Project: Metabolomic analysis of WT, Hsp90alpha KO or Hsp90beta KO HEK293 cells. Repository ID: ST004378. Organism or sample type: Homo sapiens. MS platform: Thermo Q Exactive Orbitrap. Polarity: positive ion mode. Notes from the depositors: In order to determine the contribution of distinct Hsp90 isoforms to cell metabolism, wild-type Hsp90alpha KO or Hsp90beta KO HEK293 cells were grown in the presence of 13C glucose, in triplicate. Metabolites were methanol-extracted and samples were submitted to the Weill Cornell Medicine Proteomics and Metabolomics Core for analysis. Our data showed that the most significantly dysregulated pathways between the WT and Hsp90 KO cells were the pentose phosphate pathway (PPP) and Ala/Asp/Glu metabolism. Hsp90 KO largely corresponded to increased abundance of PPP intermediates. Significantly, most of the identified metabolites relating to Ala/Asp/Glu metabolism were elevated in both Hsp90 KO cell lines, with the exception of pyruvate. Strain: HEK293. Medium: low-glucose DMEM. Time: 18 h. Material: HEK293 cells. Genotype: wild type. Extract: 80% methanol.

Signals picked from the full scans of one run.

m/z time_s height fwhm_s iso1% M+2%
578.775 755 3.4e4 30 - -
130.164 755 3.1e4 19 - -
322.070 757 5.3e4 24 - -
531.864 757 4.5e4 38 - -
180.087 757 3.9e4 37 - -
184.082 757 3.9e4 32 - -
184.066 757 3.4e4 22 - -
460.824 758 1.5e5 36 - -
128.071 758 1.5e5 161 - -
284.083 758 9.9e4 22 - -
283.019 758 8.5e4 24 - -
278.063 758 7.0e4 21 - -
106.050 758 7.0e4 37 - -
120.966 758 3.1e4 41 - -
324.128 758 2.9e4 8 - -
267.057 759 2.6e5 16 - -
289.039 759 1.8e5 20 - -
261.037 759 1.1e5 21 - -
186.107 759 6.9e4 44 - -
330.149 759 6.3e4 11 - -
528.838 759 4.1e4 48 - -
168.096 759 3.7e4 44 - -
161.993 759 3.4e4 43 - -
145.097 760 7.4e4 58 - -
126.022 760 7.3e4 54 - -
239.139 760 6.9e4 263 - -
333.086 760 5.2e4 58 - -
430.861 763 9.9e4 52 - -
277.050 763 8.0e4 14 - -
358.876 763 6.9e4 43 - -
250.038 763 5.4e4 19 - -
323.078 763 4.2e4 21 - -
242.032 763 3.6e4 11 - -
342.117 763 3.3e4 13 - -
610.850 763 2.5e4 25 - -
142.948 764 3.4e5 35 - -
265.056 764 1.5e5 29 - -
280.060 764 1.3e5 16 - -
414.896 764 7.7e4 40 - -
224.022 764 5.0e4 14 - -
